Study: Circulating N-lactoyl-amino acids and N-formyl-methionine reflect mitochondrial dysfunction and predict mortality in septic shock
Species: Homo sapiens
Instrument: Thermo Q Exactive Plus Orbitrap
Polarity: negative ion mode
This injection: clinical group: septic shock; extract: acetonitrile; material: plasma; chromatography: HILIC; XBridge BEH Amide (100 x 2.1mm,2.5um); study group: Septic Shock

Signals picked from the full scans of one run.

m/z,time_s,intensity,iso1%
373.112,96,1.3e6,-
101.025,96,1.2e6,-
163.040,96,1.1e6,-
187.049,96,9.9e5,-
84.951,96,9.5e5,-
182.046,98,1.7e6,8
149.024,98,9.1e5,-
129.056,99,1.2e8,7
316.115,99,2.4e7,12
249.048,100,4.1e6,7
141.092,100,1.1e6,11
247.082,100,1.0e6,9
582.378,101,3.7e6,33
602.347,101,1.6e6,31
554.347,102,1.5e7,28
580.363,102,2.7e6,28
537.331,102,2.6e6,26
578.347,102,2.1e6,33
146.966,103,1.7e6,-
557.321,103,1.2e6,27
500.279,103,1.1e6,28
480.310,103,8.7e5,27
87.009,108,2.7e6,4
179.058,108,1.1e6,7
146.966,109,2.9e6,-
114.020,111,1.1e6,4
90.019,112,2.7e6,-
134.007,112,1.9e6,8
205.044,115,5.5e6,10
193.051,115,9.9e5,11
115.040,117,1.7e7,6
254.982,117,2.8e6,6
396.139,120,8.1e6,23
78.919,121,1.9e6,-
165.056,121,1.7e6,10
115.076,121,1.5e6,6
142.917,127,1.6e6,-
159.103,127,1.4e6,-
161.009,127,1.3e6,6
189.004,129,4.8e6,7
117.019,129,2.0e6,4
89.025,129,1.6e6,5
140.919,129,1.5e6,-
121.030,129,1.3e6,8
268.930,129,1.2e6,7
80.917,130,1.3e7,-
78.919,130,1.1e7,-
101.061,130,1.2e6,-
182.825,130,9.5e5,-
101.025,131,4.1e6,-
78.919,133,1.1e7,-
151.051,133,1.5e6,8
273.972,136,2.9e6,11
200.031,138,1.3e6,7
112.015,139,6.3e6,3
101.025,139,5.5e6,5
107.051,139,1.4e6,-
554.347,142,3.8e6,29
352.113,143,2.1e6,20
174.056,143,1.6e6,11
101.061,143,1.5e6,-
267.124,143,1.3e6,15
130.066,145,1.0e6,-
194.046,150,3.6e7,10
150.056,150,2.6e6,-
131.071,152,2.5e6,7
204.067,152,1.0e6,11
115.040,153,3.9e6,5
87.009,153,1.1e6,-
90.019,154,3.9e6,-
348.103,154,2.9e6,18
207.060,154,2.2e6,10
245.542,154,1.2e6,19
155.002,154,1.2e6,3
94.981,155,4.1e6,-
172.958,155,2.5e6,-
288.620,155,2.1e6,31
119.017,155,1.4e6,3
492.091,155,9.6e5,24
116.929,157,1.6e6,-
232.029,157,1.0e6,8
577.266,158,1.4e6,33
113.025,158,1.1e6,6
90.019,159,3.2e7,0
87.009,159,3.1e7,3
213.017,162,1.3e6,7
140.047,167,5.9e6,6
184.036,168,4.7e6,6
293.055,168,1.0e6,11
110.036,168,9.8e5,5
117.056,174,1.3e7,6
131.071,174,1.8e6,-
83.025,174,1.2e6,-
216.034,184,3.4e6,9
129.019,184,1.4e6,-
141.017,185,3.9e6,5
159.103,185,9.2e5,9
140.047,190,4.6e6,-
213.017,190,1.2e6,6
171.008,191,1.7e6,6
269.151,191,1.1e6,14
152.884,191,9.6e5,-
150.887,191,8.9e5,-
286.925,191,8.9e5,-
135.031,192,1.2e7,5
243.062,192,3.8e6,9
279.039,194,4.5e7,10
238.049,194,5.9e6,8
94.981,194,3.3e6,-
134.895,194,2.5e6,-
369.083,194,1.3e6,19
188.035,194,1.0e6,9
112.052,195,3.9e7,4
92.928,195,7.1e6,-
178.051,195,6.0e6,11
191.020,195,5.1e6,7
94.925,195,4.8e6,-
129.019,195,3.7e6,6
309.102,195,3.6e6,13
611.227,195,3.3e6,31
177.023,195,2.5e6,6
484.284,195,2.2e6,29
255.135,195,2.2e6,14
96.970,195,1.5e6,-
575.250,196,8.4e6,31
448.307,196,7.0e6,27
263.064,196,1.0e6,-
148.028,197,1.7e7,4
176.039,197,1.2e6,-
190.054,197,9.7e5,8
181.051,198,1.2e7,10
164.058,199,1.0e6,7
281.055,204,8.5e6,10
92.928,207,4.3e6,-
305.055,208,1.5e6,12
157.037,208,1.1e6,5
89.025,210,1.8e6,-
309.102,217,5.0e6,13
243.135,219,1.7e6,11
255.233,220,1.2e6,18
198.954,220,9.2e5,-
241.120,221,7.8e6,12
558.192,221,2.1e6,32
263.104,223,6.0e7,14
263.628,223,4.2e6,29
103.040,223,3.0e6,-
145.062,223,2.6e6,6
299.081,223,1.5e6,12
528.264,224,2.7e6,28
283.082,224,2.3e6,16
117.019,224,1.6e6,7
85.005,224,1.2e6,-
72.943,224,9.9e5,-
70.946,224,9.7e5,-
311.071,225,2.4e6,12
102.020,225,2.2e6,7
182.028,225,1.8e6,7
112.986,225,1.6e6,-
128.035,225,1.4e6,5
87.009,225,1.3e6,4
116.035,225,1.1e6,11
166.018,225,9.8e5,-
124.991,226,3.1e7,2
106.059,226,2.6e7,5
89.025,226,6.3e6,-
215.073,226,5.7e6,11
218.092,226,5.2e6,10
75.009,226,3.1e6,3
104.044,226,2.6e6,4
183.139,226,1.8e6,-
214.077,226,1.3e6,-
217.096,226,1.2e6,-
221.111,226,1.2e6,-
147.066,226,9.5e5,-
88.004,226,9.4e5,-
101.025,227,1.6e8,5
92.035,227,4.1e6,-
92.928,229,7.9e6,-
274.003,229,2.7e6,9
194.046,229,2.4e6,9
216.981,231,7.9e6,7
225.024,231,5.4e6,-
208.935,231,1.3e6,-
224.028,231,1.2e6,-
94.925,232,7.5e6,-
206.095,232,4.6e6,9
267.124,232,3.6e6,-
262.039,232,2.2e6,9
96.970,232,1.9e6,-
336.073,232,1.7e6,-
96.922,232,1.4e6,-
213.017,232,1.2e6,-
162.843,232,1.0e6,-
164.840,232,9.3e5,-
82.954,233,2.0e6,-
511.291,233,1.6e6,28
268.801,233,1.1e6,-
152.884,233,8.8e5,-
134.895,235,1.1e7,-
92.928,235,8.5e6,-
136.892,235,3.3e6,-
135.895,235,1.2e6,6
465.213,235,9.1e5,24
170.119,236,5.8e7,10
117.056,236,4.8e6,6
87.045,236,1.0e6,-
464.302,238,4.8e6,28
99.045,239,1.1e6,-
101.061,242,9.9e5,-
300.040,242,8.9e5,8
141.017,243,5.7e6,-
165.019,243,1.9e6,9
203.083,244,1.1e7,12
133.051,244,8.8e5,-
164.072,245,4.8e7,10
349.017,245,1.2e6,-
103.040,246,3.3e7,-
199.038,246,1.5e7,7
223.082,246,9.1e6,8
216.981,246,4.3e6,-
264.089,246,2.0e6,-
163.061,246,1.8e6,18
257.035,246,1.7e6,-
215.033,246,1.4e6,9
261.079,246,1.4e6,-
137.024,246,1.1e6,-
147.045,246,9.1e5,-
92.035,248,5.7e8,0
190.052,248,2.1e7,3
193.062,248,1.4e7,-
187.042,248,7.4e6,7
189.056,248,5.8e6,-
192.066,248,3.5e6,-
90.019,248,1.9e6,-
186.046,248,1.7e6,-
224.022,248,1.6e6,-
204.048,248,1.6e6,-
182.066,248,1.6e6,-
196.048,248,1.3e6,-
360.077,248,1.3e6,-
256.103,248,1.2e6,-
207.058,248,1.2e6,-
227.032,248,1.1e6,-
185.076,248,1.1e6,-
253.093,248,1.1e6,-
89.025,249,3.8e8,2
90.028,249,1.3e7,-
87.009,249,1.7e6,-
103.040,250,8.9e8,0
92.035,250,5.7e8,0
104.044,250,4.1e7,13
204.068,250,2.0e7,4
201.058,250,1.5e7,8
203.071,250,5.2e6,-
200.061,250,4.0e6,9
207.087,250,3.1e6,-
196.082,250,1.9e6,-
218.064,250,1.8e6,-
193.071,250,1.4e6,-
267.109,250,9.2e5,-
215.073,251,1.5e7,9
214.077,251,3.6e6,5
229.069,251,2.6e6,-
185.043,251,1.8e6,-
92.035,253,1.8e8,-
189.040,255,2.4e7,8
130.087,256,1.0e8,7
73.030,256,1.7e6,6
811.824,257,8.0e6,19
126.905,257,1.5e6,-
130.051,258,8.8e6,6
775.847,258,5.9e6,20
88.041,258,2.3e6,2
135.068,258,2.1e6,-
835.868,258,1.0e6,23
243.062,259,8.1e6,10
959.870,262,1.4e6,27
362.084,262,1.0e6,12
218.103,263,9.6e6,9
149.045,263,1.5e6,-
254.080,263,9.5e5,-
183.016,264,1.5e7,5
119.035,265,1.6e7,4
149.046,265,4.0e6,6
83.025,265,1.2e6,-
147.066,265,1.1e6,8
165.005,265,9.2e5,6
130.087,266,6.5e7,7
346.090,268,7.5e6,12
128.072,268,1.2e6,-
174.077,268,1.0e6,10
160.062,270,1.2e7,7
151.061,271,4.2e6,5
256.060,271,3.6e6,9
187.038,271,1.5e6,6
222.135,271,1.2e6,10
133.051,271,1.2e6,3
144.067,272,3.7e6,6
137.036,272,2.4e6,6
130.051,272,1.2e6,-
116.035,274,7.7e6,5
74.025,274,1.2e6,-
142.051,274,1.0e6,6
148.044,275,6.3e6,-
75.009,275,1.9e6,3
77.021,275,1.1e6,-
258.075,275,1.1e6,9
144.030,276,1.2e6,6
394.029,278,4.8e6,15
350.039,278,2.8e6,14
454.050,278,2.3e6,17
239.025,278,1.7e6,8
151.007,280,2.5e6,5
176.093,280,2.0e6,10
139.026,282,4.8e6,-
101.061,284,9.6e5,-
96.021,286,3.2e6,3
180.067,287,1.1e7,9
387.053,287,4.2e6,11
146.046,287,2.0e6,-
365.071,287,1.2e6,9
592.075,287,1.2e6,21
182.032,288,1.5e8,5
139.026,288,1.7e7,4
165.005,288,1.7e7,5
183.029,288,2.7e6,5
366.109,288,1.3e6,-
101.061,289,9.9e5,-
531.109,290,1.3e6,16
326.088,291,3.4e7,16
653.184,291,4.3e6,31
509.127,291,2.5e6,20
506.151,291,2.2e6,23
514.137,291,1.3e6,24
150.055,291,9.8e5,-
116.072,293,8.6e7,5
199.969,293,2.0e7,3
451.103,293,4.3e6,16
146.082,293,1.5e6,8
473.085,293,1.1e6,18
128.035,295,4.8e7,0
146.046,295,9.8e6,5
129.039,295,2.8e6,9
271.004,295,2.6e6,-
249.022,295,1.4e6,-
377.096,295,1.4e6,15
83.025,295,1.2e6,-
308.099,296,7.2e6,12
141.017,301,1.1e7,5
124.007,302,5.4e7,2
114.056,302,2.2e7,5
101.025,302,1.0e7,14
105.019,302,1.0e7,3
74.024,302,5.4e6,-
180.034,302,5.2e6,5
314.119,302,2.8e6,6
304.071,302,2.7e6,9
360.097,302,2.7e6,13
310.091,302,1.4e6,-
196.059,302,1.1e6,-
366.118,302,1.0e6,-
242.052,302,1.0e6,-
285.083,302,9.6e5,10
294.120,303,9.5e6,12
300.140,303,4.5e6,6
287.052,303,1.3e6,11
217.048,303,1.2e6,-
231.099,303,1.1e6,-
184.098,303,1.1e6,13
100.031,303,1.1e6,-
215.033,304,9.7e7,6
221.053,304,4.7e7,-
92.035,304,3.7e7,-
223.050,304,1.6e7,-
220.050,304,3.1e6,-
175.072,304,3.0e6,8
199.098,304,2.7e6,-
114.028,304,2.5e6,-
90.028,304,2.5e6,-
177.040,304,1.7e6,-
351.141,304,1.5e6,17
132.067,304,1.2e6,-
171.077,304,1.2e6,9
222.047,304,1.1e6,-
71.014,305,4.2e7,-
87.009,305,9.1e6,-
181.072,305,8.4e6,8
132.030,308,1.0e7,4
367.105,308,7.2e6,-
299.098,308,2.4e6,-
342.123,308,2.4e6,16
394.135,308,1.7e6,19
114.020,308,1.5e6,-
348.143,308,1.2e6,-
305.119,308,1.0e6,-
373.125,309,6.8e6,8
89.043,309,4.1e6,-
319.115,309,2.0e6,-
366.109,309,1.9e6,-
379.146,309,1.7e6,-
